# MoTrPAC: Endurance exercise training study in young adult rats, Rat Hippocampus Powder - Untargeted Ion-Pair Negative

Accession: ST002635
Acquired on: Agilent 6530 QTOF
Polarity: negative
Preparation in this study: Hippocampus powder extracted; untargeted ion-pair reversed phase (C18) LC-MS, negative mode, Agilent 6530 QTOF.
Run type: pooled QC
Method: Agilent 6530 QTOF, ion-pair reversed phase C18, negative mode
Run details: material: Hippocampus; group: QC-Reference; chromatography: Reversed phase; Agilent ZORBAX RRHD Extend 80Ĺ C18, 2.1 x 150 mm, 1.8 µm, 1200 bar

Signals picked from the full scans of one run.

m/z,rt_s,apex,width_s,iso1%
587.006,533,7.7e2,7,-
545.011,533,7.4e2,19,-
463.014,534,1.2e3,5,-
431.032,534,6.7e2,9,-
243.899,535,6.9e2,7,-
59.015,538,9.5e2,13,-
682.181,538,7.4e2,7,-
841.029,540,1.1e3,12,-
984.165,540,8.6e2,10,-
1024.151,540,8.3e2,14,-
582.190,540,7.1e2,6,-
556.144,541,2.3e3,6,-
1002.171,541,2.2e3,12,-
940.200,541,2.1e3,5,29
762.069,541,2.0e3,13,-
756.051,541,1.5e3,14,-
733.050,541,1.1e3,13,-
678.093,541,1.1e3,12,-
932.023,541,1.0e3,12,-
961.687,541,1.0e3,9,143
755.031,541,8.9e2,13,-
1017.000,541,6.9e2,13,-
739.025,542,1.3e3,6,-
939.202,542,1.1e3,8,-
845.361,542,1.1e3,11,-
737.025,542,9.8e2,10,62
731.102,542,9.6e2,12,-
983.167,542,8.4e2,6,-
926.005,542,8.3e2,13,-
734.067,543,1.8e3,11,-
978.979,543,1.5e3,5,-
972.677,543,8.4e2,9,76
673.074,543,6.7e2,8,-
1168.289,543,6.3e2,10,-
974.193,543,6.3e2,9,-
667.064,544,2.3e3,10,38
950.196,544,1.5e3,7,88
742.082,544,9.3e2,11,-
735.060,544,8.9e2,8,-
652.170,544,6.4e2,7,-
753.081,545,1.5e3,9,-
961.191,545,1.3e3,10,-
802.311,545,1.2e3,11,54
637.126,545,1.1e3,8,-
482.099,545,6.0e2,6,-
689.050,545,6.0e2,8,-
844.358,546,2.4e3,12,-
847.046,546,1.9e3,13,-
810.339,546,9.0e2,9,-
1031.222,546,6.1e2,7,-
817.161,547,2.1e3,10,53
1188.256,547,1.9e3,7,66
576.106,547,1.7e3,8,44
1166.272,547,1.5e3,7,58
671.075,547,1.5e3,11,-
661.127,547,1.1e3,7,-
1029.221,547,8.1e2,6,-
672.069,547,7.4e2,10,-
826.109,548,1.1e3,7,55
982.189,548,7.3e2,10,-
716.175,548,7.3e2,8,-
752.041,548,6.5e2,14,-
811.145,549,7.5e2,9,-
1040.037,550,8.7e2,23,-
625.158,550,8.2e2,6,-
829.114,550,8.1e2,9,-
848.051,550,7.3e2,5,-
822.180,553,2.2e3,5,41
866.143,553,1.8e3,5,27
736.093,553,1.8e3,6,-
346.057,553,7.7e2,14,-
844.160,554,1.6e3,6,-
888.125,554,1.2e3,7,-
884.132,554,1.1e3,6,-
645.332,554,8.6e2,9,-
727.107,554,7.7e2,6,-
799.089,555,1.8e3,7,41
733.119,555,1.6e3,6,27
840.172,555,1.1e3,4,-
821.071,556,1.3e3,8,49
846.160,557,6.1e2,7,-
614.144,559,2.2e3,6,-
604.070,560,2.2e3,9,-
883.238,560,1.2e3,8,47
643.115,560,1.0e3,7,-
698.115,560,8.7e2,8,-
689.045,560,6.0e2,7,-
756.987,561,2.2e3,10,35
841.961,561,1.4e3,8,-
934.092,561,1.1e3,9,-
1192.104,561,1.1e3,5,-
926.941,561,8.2e2,5,-
956.071,561,7.5e2,10,-
1170.120,561,6.3e2,7,-
750.968,561,6.1e2,10,-
1191.030,562,1.1e3,6,-
622.069,562,1.1e3,8,-
665.989,562,1.1e3,8,-
1177.198,562,1.1e3,8,38
663.014,562,1.0e3,9,-
748.011,562,8.2e2,10,-
861.071,562,8.1e2,4,-
839.090,562,7.5e2,10,-
1169.047,562,6.1e2,6,-
693.989,562,6.0e2,7,-
732.041,563,1.9e3,10,25
706.000,563,1.3e3,7,-
791.995,563,1.1e3,10,-
664.975,563,8.0e2,7,-
814.041,563,7.6e2,8,-
839.288,564,1.8e3,9,-
728.999,564,1.3e3,9,-
727.981,564,1.1e3,7,-
933.065,564,1.1e3,6,-
997.100,564,1.1e3,10,-
876.968,564,8.8e2,13,-
953.134,564,7.9e2,8,-
1010.078,564,7.7e2,4,-
912.556,564,7.2e2,6,-
644.029,565,1.1e3,6,-
922.073,565,8.9e2,8,130
797.235,565,6.2e2,10,-
882.217,565,6.2e2,14,-
882.988,566,2.3e3,11,34
707.015,566,2.2e3,10,-
704.042,566,1.9e3,8,-
726.029,566,1.9e3,13,31
1142.117,566,8.3e2,5,-
996.071,566,6.5e2,7,-
797.242,566,6.3e2,9,-
954.583,566,6.2e2,6,-
924.267,567,1.8e3,11,-
967.966,567,1.4e3,12,-
1052.944,567,1.2e3,9,-
975.119,567,1.2e3,11,-
984.997,567,9.1e2,11,-
961.948,567,7.8e2,13,-
1046.926,567,6.7e2,10,-
689.361,567,6.5e2,8,-
875.064,567,6.1e2,6,-
535.037,568,2.3e3,7,-
735.017,568,1.5e3,10,-
825.085,568,1.4e3,3,-
840.289,569,6.3e2,9,-
925.269,570,1.1e3,12,-
401.899,571,6.1e2,4,-
985.003,573,7.3e2,10,-
741.810,573,6.3e2,13,-
749.191,576,1.9e3,7,37
750.002,578,1.6e3,6,33
771.172,578,8.1e2,7,-
463.011,578,6.2e2,19,-
1161.098,579,2.3e3,5,26
1139.118,579,2.1e3,5,43
834.978,579,1.4e3,6,-
1117.136,579,1.3e3,5,44
810.050,579,9.7e2,7,-
733.385,579,7.0e2,9,-
1183.082,580,1.1e3,5,-
876.256,580,9.7e2,7,-
832.032,580,9.6e2,4,-
919.957,580,9.2e2,7,-
662.049,581,1.2e3,6,-
788.071,581,1.0e3,6,-
736.359,581,7.6e2,7,-
590.088,582,9.2e2,10,-
137.037,586,2.0e3,6,-
59.015,587,2.2e3,9,-
620.019,587,1.8e3,8,-
959.985,588,1.7e3,6,-
883.997,588,1.5e3,6,-
369.276,588,9.3e2,9,-
764.049,589,2.2e3,8,38
827.045,589,1.3e3,11,-
1079.932,589,7.3e2,4,-
904.016,590,7.9e2,5,-
194.927,590,7.4e2,7,-
784.067,591,2.4e3,6,-
96.960,591,1.8e3,7,-
806.047,591,9.9e2,6,-
762.086,591,8.8e2,6,-
1003.946,591,6.2e2,6,-
771.077,592,6.7e2,7,-
1113.128,594,1.5e3,5,50
1091.147,594,9.6e2,7,-
523.990,594,9.3e2,5,-
545.972,594,9.3e2,7,-
612.009,594,7.2e2,12,-
530.008,595,1.2e3,5,-
191.020,595,9.9e2,13,-
1135.109,595,9.7e2,6,-
115.921,595,8.3e2,11,-
994.984,595,7.5e2,6,-
973.003,595,7.4e2,5,-
1016.963,595,7.3e2,5,-
614.984,595,6.5e2,6,-
897.015,596,2.0e3,7,48
532.983,596,1.3e3,7,-
448.004,596,1.2e3,6,-
1003.975,596,9.2e2,8,-
617.958,596,8.6e2,11,-
918.997,597,1.4e3,7,-
702.937,597,7.7e2,12,-
609.129,598,1.0e3,8,-
695.948,598,7.2e2,7,-
759.566,600,6.9e2,18,-
633.128,601,8.5e2,19,-
684.140,604,1.7e3,7,-
916.211,605,2.0e3,7,45
674.081,605,7.7e2,12,-
938.193,607,9.7e2,5,-
982.024,608,7.0e2,9,-
868.439,609,6.5e2,7,-
401.900,614,7.3e2,15,-
504.997,615,7.0e2,18,-
762.540,615,6.7e2,13,-
124.984,616,7.1e2,6,-
161.913,617,8.7e2,12,-
443.252,619,7.5e2,7,-
741.810,621,8.4e2,14,-
59.015,625,8.0e2,20,-
464.097,627,1.6e3,5,-
486.079,627,8.2e2,6,-
591.144,632,2.4e3,8,39
880.243,632,2.2e3,9,36
530.040,632,1.0e3,5,-
231.943,632,1.0e3,17,-
962.241,632,8.7e2,6,52
965.217,632,8.6e2,6,58
871.245,632,8.1e2,4,-
1166.361,633,2.4e3,5,45
880.237,633,2.4e3,6,33
512.115,633,2.3e3,7,43
968.192,633,2.0e3,7,77
855.001,633,1.7e3,7,-
594.118,633,1.6e3,7,-
1053.167,633,1.5e3,8,-
1163.385,633,1.3e3,5,105
585.125,633,1.3e3,6,-
959.266,633,1.3e3,6,49
817.242,633,1.2e3,4,42
1138.147,633,1.0e3,7,-
735.240,633,9.3e2,6,-
667.133,633,9.2e2,5,-
679.097,633,9.0e2,10,-
1059.394,633,8.2e2,5,-
877.193,633,7.6e2,5,-
1047.147,633,7.5e2,6,-
616.099,633,6.7e2,9,-
527.224,633,6.4e2,7,-
820.216,633,6.1e2,4,-
1041.274,633,6.1e2,5,-
770.023,634,2.2e3,8,31
673.145,634,1.6e3,7,-
939.980,634,1.0e3,8,-
1024.952,634,9.1e2,7,-
749.135,634,7.6e2,9,-
848.981,634,7.2e2,8,-
1035.251,634,6.8e2,5,-
597.092,635,1.5e3,6,-
676.123,635,1.2e3,9,-
510.144,635,1.1e3,8,-
401.898,635,9.6e2,13,-
633.125,635,8.3e2,9,-
497.181,635,7.7e2,4,-
682.071,635,6.7e2,12,-
805.988,636,1.3e3,6,-
1062.015,636,8.8e2,10,-
1122.999,636,6.9e2,10,-
996.008,637,1.7e3,5,-
656.831,637,1.7e3,12,-
1050.058,637,1.6e3,6,-
622.990,637,1.5e3,6,-
741.809,637,1.5e3,12,-
601.007,637,1.2e3,6,-
962.902,637,8.5e2,4,-
764.065,637,6.4e2,9,-
826.786,638,1.6e3,12,-
792.947,638,1.0e3,7,-
996.742,639,1.2e3,13,-
486.876,639,8.9e2,15,-
225.926,639,6.8e2,13,-
707.969,640,9.4e2,8,-
868.059,640,6.5e2,23,-
686.140,641,8.4e2,8,-
316.920,642,1.5e3,5,-
911.764,642,1.4e3,11,-
976.082,642,9.2e2,7,-
750.118,642,8.7e2,9,-
991.209,643,2.1e3,8,48
828.111,643,6.4e2,4,-
806.131,644,2.4e3,8,42
1013.189,644,1.1e3,7,38
1035.173,644,7.2e2,7,50
891.110,645,1.2e3,6,-
527.970,648,8.3e2,13,-
505.990,652,9.3e2,11,-
611.145,660,8.8e2,25,-
868.063,661,6.7e2,15,-
130.993,671,1.6e3,9,-
194.989,672,2.4e3,6,-
100.934,672,2.3e3,8,-
459.193,672,1.1e3,4,-
132.924,673,2.5e3,22,-
178.978,673,2.1e3,10,-
443.181,673,1.3e3,7,-
130.992,673,7.8e2,15,-
379.298,673,7.1e2,8,-
241.010,674,1.5e3,9,-
84.992,674,1.3e3,7,-
377.191,674,1.2e3,10,-
112.986,675,1.8e3,13,-
395.148,675,9.7e2,19,-
1137.120,676,2.1e3,9,46
1159.102,676,1.7e3,9,-
162.997,676,7.2e2,10,-
226.995,677,2.2e3,14,-
1124.086,677,1.5e3,10,56
1146.067,677,9.8e2,16,-
1161.105,677,6.3e2,9,-
571.853,681,1.5e3,12,-
810.071,681,1.3e3,10,-
131.945,681,9.4e2,12,-
868.063,682,1.1e3,15,-
873.065,682,1.0e3,5,-
1065.002,682,9.9e2,9,-
996.741,683,2.4e3,9,-
788.090,683,2.3e3,7,25
401.898,683,1.8e3,9,-
895.048,683,1.0e3,8,-
1038.019,683,8.5e2,11,-
1149.981,683,8.4e2,8,45
133.924,683,6.3e2,8,-
741.808,684,2.3e3,10,-
1166.696,684,2.2e3,9,-
656.831,684,2.2e3,9,-
911.764,684,2.1e3,11,-
115.921,684,1.4e3,28,-
1122.994,685,8.7e2,13,-
808.118,688,1.7e3,7,-
99.926,688,9.2e2,16,-
830.102,688,8.9e2,5,-
366.265,690,2.1e3,10,-
919.022,690,2.1e3,6,-
882.079,690,8.5e2,13,-
1052.031,690,7.3e2,12,-
402.297,691,1.5e3,13,32
367.269,691,8.6e2,7,-
797.100,691,7.6e2,12,-
967.059,691,7.1e2,10,-
956.992,691,6.3e2,5,-
372.214,692,2.3e3,8,-
339.301,692,1.4e3,7,-
733.805,693,9.6e2,8,-
1137.011,693,6.0e2,9,-
399.322,694,1.5e3,11,-
627.145,694,7.6e2,10,-
231.944,695,1.3e3,20,-
241.010,695,6.8e2,4,-
712.126,696,6.9e2,11,-
168.989,697,1.5e3,8,-
477.184,699,1.8e3,10,-
225.926,702,6.1e2,7,-
656.831,708,1.7e3,37,-
259.001,708,1.2e3,19,-
357.312,710,1.1e3,12,-
387.029,711,8.2e2,6,-
485.335,713,1.1e3,9,44
307.983,713,7.7e2,6,-
511.015,713,6.4e2,7,-
808.598,714,1.2e3,30,64
316.921,715,2.4e3,26,-
1080.174,715,7.2e2,5,-
554.006,715,6.6e2,20,-
276.993,716,1.3e3,7,-
161.914,716,1.1e3,12,-
244.986,717,2.3e3,11,-
509.190,717,1.3e3,8,-
180.989,717,8.5e2,13,-
472.002,719,8.9e2,25,-
343.260,719,6.6e2,14,-
943.997,720,1.0e3,9,87
1038.018,721,9.2e2,16,-
571.853,722,1.4e3,22,-
486.876,723,1.4e3,41,-
953.040,723,8.4e2,21,-
787.613,723,7.1e2,8,-
837.152,726,2.3e3,8,33
858.130,726,2.0e3,7,40
741.809,726,1.9e3,22,-
826.787,726,1.6e3,38,-
880.118,726,7.6e2,5,-
1050.068,726,6.5e2,8,-
357.315,727,9.7e2,11,-
965.093,727,9.1e2,7,-
161.913,727,8.1e2,18,-
943.108,727,7.4e2,7,-
1081.719,728,2.3e3,37,-
432.272,728,2.1e3,10,23
1166.697,728,1.8e3,37,-
